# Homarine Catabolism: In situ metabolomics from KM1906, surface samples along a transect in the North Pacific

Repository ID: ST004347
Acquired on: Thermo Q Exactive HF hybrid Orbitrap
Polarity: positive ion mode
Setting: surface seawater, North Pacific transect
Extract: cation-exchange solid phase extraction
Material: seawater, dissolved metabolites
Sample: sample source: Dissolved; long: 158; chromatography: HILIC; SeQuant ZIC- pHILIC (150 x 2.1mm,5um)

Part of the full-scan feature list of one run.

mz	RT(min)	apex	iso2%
418.160	12.47	3.7e4	-
417.126	12.47	3.1e4	-
649.109	12.47	2.6e4	-
174.040	12.47	2.4e4	-
97.085	12.47	2.0e4	-
354.060	12.47	1.9e4	-
588.235	12.48	4.9e4	-
375.139	12.48	4.3e4	-
161.129	12.48	2.2e4	-
141.074	12.48	1.9e4	-
455.124	12.48	1.7e4	-
110.061	12.48	1.6e4	-
289.249	12.48	1.5e4	-
726.348	12.50	3.6e4	-
369.135	12.50	1.5e4	-
392.117	12.51	1.8e4	-
515.163	12.53	4.5e4	-
378.150	12.53	3.6e4	-
265.041	12.53	3.4e4	-
520.177	12.53	2.6e4	-
139.076	12.53	1.9e4	-
275.143	12.53	1.5e4	-
537.146	12.55	2.5e4	-
107.061	12.55	2.0e4	-
212.212	12.55	1.7e4	-
153.077	12.55	1.5e4	-
543.163	12.56	5.9e4	-
125.082	12.56	1.7e4	-
156.077	12.56	1.5e4	-
228.998	12.58	7.0e4	-
311.057	12.58	5.8e4	-
571.152	12.58	5.2e4	-
202.033	12.58	4.0e4	-
544.215	12.58	2.9e4	-
176.067	12.58	2.4e4	-
593.134	12.58	2.2e4	-
208.050	12.58	2.0e4	-
346.067	12.58	1.9e4	-
481.121	12.58	1.7e4	-
182.027	12.58	1.6e4	-
140.144	12.58	1.6e4	-
549.170	12.59	5.1e4	-
264.007	12.59	4.0e4	-
242.025	12.59	2.8e4	-
227.082	12.59	2.2e4	-
204.979	12.59	2.0e4	-
144.081	12.59	1.8e4	-
151.112	12.59	1.8e4	-
227.288	12.59	1.7e4	-
355.021	12.59	1.6e4	-
98.061	12.59	1.6e4	-
175.054	12.59	1.5e4	-
329.979	12.61	2.0e4	-
162.998	12.61	1.7e4	-
141.091	12.61	1.6e4	-
243.060	12.62	6.1e4	-
333.039	12.62	4.8e4	-
224.015	12.62	4.0e4	-
383.010	12.62	2.4e4	-
248.030	12.62	1.8e4	-
184.980	12.62	1.6e4	-
256.166	12.62	1.5e4	-
226.048	12.64	3.5e4	-
124.042	12.64	2.8e4	-
361.028	12.64	2.0e4	-
416.374	12.64	1.6e4	-
190.057	12.65	4.3e4	-
77.039	12.65	3.3e4	-
352.909	12.65	1.7e4	-
109.077	12.65	1.6e4	-
278.203	12.65	1.5e4	-
87.092	12.67	7.6e4	-
258.021	12.67	3.2e4	-
273.986	12.67	2.2e4	-
202.180	12.67	1.8e4	-
293.031	12.69	2.6e4	-
236.039	12.69	2.4e4	-
197.009	12.69	1.5e4	-
172.025	12.70	3.2e4	-
215.989	12.70	2.8e4	-
280.003	12.70	1.8e4	-
139.050	12.70	1.5e4	-
278.969	12.73	2.7e4	-
232.969	12.73	1.9e4	-
141.074	12.75	2.4e4	-
258.009	12.75	1.8e4	-
252.004	12.75	1.8e4	-
181.012	12.76	1.5e4	-
300.977	12.79	2.2e4	-
416.847	12.79	2.1e4	-
149.117	12.79	1.9e4	-
314.147	12.79	1.5e4	-
212.056	12.79	1.5e4	-
81.045	12.81	5.6e4	-
411.057	12.81	1.7e4	-
275.928	12.83	3.6e4	-
129.957	12.83	2.0e4	-
186.953	12.83	2.0e4	-
111.040	12.83	1.6e4	-
360.181	12.83	1.5e4	-
274.911	12.84	3.4e4	-
116.002	12.84	2.8e4	-
198.950	12.84	2.3e4	-
220.932	12.84	1.6e4	-
170.154	12.84	1.5e4	-
353.906	12.87	2.2e4	-
438.829	12.87	1.7e4	-
375.888	12.87	1.7e4	-
476.892	12.87	1.6e4	-
140.959	12.89	7.4e4	-
300.885	12.89	7.2e4	-
356.881	12.89	6.7e4	-
186.944	12.89	4.6e4	-
77.039	12.89	2.7e4	-
338.870	12.89	2.5e4	-
322.867	12.89	1.9e4	-
89.060	12.89	1.8e4	-
351.938	12.89	1.7e4	-
96.958	12.90	7.6e4	-
378.863	12.90	3.9e4	-
202.934	12.90	2.2e4	-
436.343	12.90	1.6e4	-
171.102	12.92	1.8e4	-
219.936	12.92	1.6e4	-
313.984	12.93	1.6e4	-
316.955	12.95	2.0e4	-
212.936	12.95	1.8e4	-
375.117	12.95	1.5e4	-
203.956	12.97	7.2e4	-
357.880	12.97	1.6e4	-
315.921	12.98	3.4e4	-
475.894	12.98	2.1e4	-
278.995	12.98	2.0e4	-
179.011	12.98	1.8e4	-
344.893	12.98	1.7e4	-
502.881	12.98	1.7e4	-
401.888	13.00	5.2e4	-
77.039	13.00	3.5e4	-
274.894	13.00	2.8e4	-
402.885	13.01	2.9e4	-
279.903	13.01	2.8e4	-
280.900	13.01	2.7e4	-
130.958	13.01	1.5e4	-
422.870	13.03	4.1e4	-
195.122	13.03	1.8e4	-
314.887	13.03	1.7e4	-
374.855	13.03	1.7e4	-
241.004	13.03	1.5e4	-
240.919	13.04	5.6e4	-
478.866	13.04	5.3e4	-
299.943	13.04	2.1e4	-
301.885	13.04	1.8e4	-
258.917	13.04	1.6e4	-
101.080	13.06	1.6e4	-
143.107	13.06	1.5e4	-
230.248	13.06	1.5e4	-
171.960	13.06	1.5e4	-
323.910	13.08	1.6e4	-
141.074	13.08	1.6e4	-
235.081	13.08	1.5e4	-
452.882	13.09	2.5e4	-
144.081	13.09	1.6e4	-
358.877	13.09	1.5e4	-
96.053	13.09	1.5e4	-
78.956	13.11	3.8e4	-
298.910	13.11	1.8e4	-
175.054	13.11	1.6e4	-
360.181	13.11	1.5e4	-
296.918	13.12	2.5e4	-
380.859	13.12	2.1e4	-
382.130	13.12	1.6e4	-
315.987	13.12	1.5e4	-
178.993	13.14	2.7e4	-
107.061	13.14	1.5e4	-
274.960	13.18	1.5e4	-
290.991	13.20	2.9e4	-
128.107	13.20	1.7e4	-
232.114	13.20	1.5e4	-
197.009	13.20	1.5e4	-
136.950	13.22	4.5e4	-
250.892	13.22	1.7e4	-
351.938	13.22	1.6e4	-
259.951	13.23	1.6e4	-
482.837	13.26	2.0e4	-
382.131	13.26	1.8e4	-
202.144	13.26	1.7e4	-
212.165	13.26	1.7e4	-
113.060	13.26	1.5e4	-
139.112	13.26	1.5e4	-
556.843	13.28	1.9e4	-
213.970	13.29	3.0e4	-
313.984	13.29	2.0e4	-
143.011	13.29	1.8e4	-
81.045	13.34	5.3e4	-
198.965	13.37	1.7e4	-
260.981	13.40	4.1e4	-
124.041	13.43	2.6e4	-
200.983	13.47	4.5e4	-
127.076	13.47	1.7e4	-
218.009	13.48	2.4e4	-
244.947	13.48	2.3e4	-
183.161	13.48	1.5e4	-
322.910	13.50	6.2e4	-
93.045	13.50	2.1e4	-
404.859	13.50	1.8e4	-
183.102	13.50	1.7e4	-
120.973	13.51	3.9e4	-
440.907	13.51	1.7e4	-
130.061	13.51	1.5e4	-
391.961	13.53	7.2e4	-
222.965	13.53	4.0e4	-
227.282	13.53	1.6e4	-
397.916	13.54	3.0e4	-
100.040	13.56	1.6e4	-
240.069	13.58	2.0e4	-
360.181	13.58	1.8e4	-
109.077	13.58	1.7e4	-
124.044	13.58	1.6e4	-
97.040	13.59	7.0e4	-
96.056	13.59	6.7e4	-
96.045	13.59	5.6e4	-
85.052	13.59	5.2e4	-
120.056	13.59	4.7e4	-
77.039	13.59	4.2e4	-
123.056	13.59	3.9e4	-
137.057	13.59	3.0e4	-
85.077	13.59	3.0e4	-
86.097	13.59	2.7e4	-
101.080	13.59	1.8e4	-
130.958	13.59	1.5e4	-
134.097	13.59	1.5e4	-
69.045	13.61	4.8e4	-
111.056	13.61	3.9e4	-
144.081	13.61	2.7e4	-
97.051	13.61	2.5e4	-
106.066	13.61	2.5e4	-
70.041	13.61	2.4e4	-
107.061	13.61	2.3e4	-
334.090	13.61	2.1e4	-
178.123	13.61	1.7e4	-
66.035	13.61	1.7e4	-
97.065	13.61	1.7e4	-
382.877	13.62	5.3e4	-
479.864	13.62	2.1e4	-
135.067	13.62	2.0e4	-
136.076	13.62	1.5e4	-
122.060	13.62	1.5e4	-
457.880	13.64	2.5e4	-
333.056	13.64	2.0e4	-
369.135	13.64	1.8e4	-
480.862	13.64	1.8e4	-
139.050	13.64	1.6e4	-
73.085	13.64	1.5e4	-
111.067	13.65	6.8e4	-
474.894	13.65	6.4e4	-
399.891	13.65	5.2e4	-
125.082	13.65	1.9e4	-
110.061	13.65	1.7e4	-
84.081	13.65	1.6e4	-
88.088	13.65	1.5e4	-
213.078	13.65	1.5e4	-
277.098	13.67	3.1e4	-
304.900	13.67	2.9e4	-
124.041	13.67	2.6e4	-
473.898	13.67	2.0e4	-
184.900	13.67	1.8e4	-
239.128	13.67	1.7e4	-
156.077	13.67	1.5e4	-
220.926	13.68	3.5e4	-
142.948	13.68	3.4e4	-
164.921	13.68	2.3e4	-
73.040	13.68	1.9e4	-
232.114	13.68	1.8e4	-
193.924	13.68	1.7e4	-
179.064	13.68	1.7e4	-
469.939	13.70	3.9e4	-
164.930	13.70	2.7e4	-
398.914	13.70	1.9e4	-
382.130	13.70	1.9e4	-
360.181	13.70	1.5e4	-
108.045	13.70	1.5e4	-
128.144	13.70	1.5e4	-
268.894	13.72	4.1e4	-
395.920	13.72	3.7e4	-
244.933	13.72	2.0e4	-
241.060	13.72	1.8e4	-
242.908	13.72	1.7e4	-
140.144	13.72	1.6e4	-
556.843	13.72	1.5e4	-
321.914	13.73	2.4e4	-
188.128	13.73	1.5e4	-
171.960	13.73	1.5e4	-
102.067	13.76	1.8e4	-
60.058	13.78	3.5e4	-
97.085	13.78	1.8e4	-
73.077	13.78	1.7e4	-
212.212	13.79	1.6e4	-
227.278	13.81	1.7e4	-
642.874	13.84	2.1e4	-
230.248	13.84	1.7e4	-
84.045	13.86	1.8e4	-
269.951	13.86	1.7e4	-
318.028	13.86	1.5e4	-
442.913	13.87	1.8e4	-
110.060	13.87	1.7e4	-
195.138	13.87	1.5e4	-
308.939	13.89	6.9e4	-
362.994	13.89	3.8e4	-
330.947	13.89	2.4e4	-
116.082	13.89	1.6e4	-
458.053	13.89	1.5e4	-
286.958	13.90	7.0e4	-
387.939	13.90	5.5e4	-
414.930	13.90	2.8e4	-
554.924	13.90	2.6e4	-
141.074	13.90	2.3e4	-
127.087	13.90	1.8e4	-
246.005	13.90	1.6e4	-
158.097	13.92	1.6e4	-
262.939	13.93	5.5e4	-
288.995	13.93	4.3e4	-
461.030	13.95	7.8e4	-
694.917	13.95	4.1e4	-
323.001	13.95	3.2e4	-
546.977	13.95	2.8e4	-
505.951	13.95	1.8e4	-
603.882	13.95	1.8e4	-
319.108	13.95	1.6e4	-
341.012	13.95	1.6e4	-
495.020	13.95	1.5e4	-
309.973	13.96	6.0e4	-
542.915	13.96	4.8e4	-
329.018	13.96	3.2e4	-
305.990	13.96	3.0e4	-
439.048	13.96	2.7e4	-
357.099	13.96	2.2e4	-
124.043	13.96	2.0e4	-
523.908	13.96	1.9e4	-
293.117	13.96	1.9e4	-
133.134	13.96	1.8e4	-
141.047	13.96	1.6e4	-
680.859	13.96	1.5e4	-
545.943	13.96	1.5e4	-
321.967	13.98	7.5e4	-
237.054	13.98	2.5e4	-
295.973	13.98	1.8e4	-
268.250	13.98	1.5e4	-
77.039	13.99	3.8e4	-
266.009	13.99	2.0e4	-
220.028	13.99	1.8e4	-
113.060	13.99	1.8e4	-
409.921	13.99	1.7e4	-
232.114	13.99	1.6e4	-
348.050	14.01	3.5e4	-
456.075	14.01	3.1e4	-
289.987	14.01	2.3e4	-
347.016	14.01	1.6e4	-
175.054	14.01	1.6e4	-
548.977	14.01	1.5e4	-
524.905	14.03	6.0e4	-
494.017	14.03	5.4e4	-
602.882	14.03	4.7e4	-
378.906	14.03	3.8e4	-
486.915	14.03	3.2e4	-
492.923	14.03	2.5e4	-
449.962	14.03	2.3e4	-
354.051	14.03	1.8e4	-
97.085	14.03	1.6e4	-
318.939	14.04	5.4e4	-
364.935	14.04	3.4e4	-
313.984	14.04	3.3e4	-
300.928	14.04	3.1e4	-
373.950	14.04	2.4e4	-
420.930	14.04	2.3e4	-
340.349	14.04	1.5e4	-
227.278	14.04	1.5e4	-
500.995	14.06	2.0e4	-
178.123	14.06	1.6e4	-
284.921	14.07	2.4e4	-
151.097	14.07	1.8e4	-
420.333	14.09	2.0e4	-
170.154	14.09	1.6e4	-
228.105	14.09	1.5e4	-
382.877	14.10	3.1e4	-
124.043	14.10	1.8e4	-
604.878	14.10	1.5e4	-
261.144	14.12	1.8e4	-
321.914	14.12	1.6e4	-
175.054	14.12	1.5e4	-
456.884	14.13	2.4e4	-
130.061	14.13	1.6e4	-
220.926	14.15	3.4e4	-
358.942	14.15	2.9e4	-
390.965	14.15	2.4e4	-
268.894	14.15	2.1e4	-
164.930	14.15	1.9e4	-
171.102	14.15	1.5e4	-
208.128	14.15	1.5e4	-
294.973	14.15	1.5e4	-
322.910	14.17	4.1e4	-
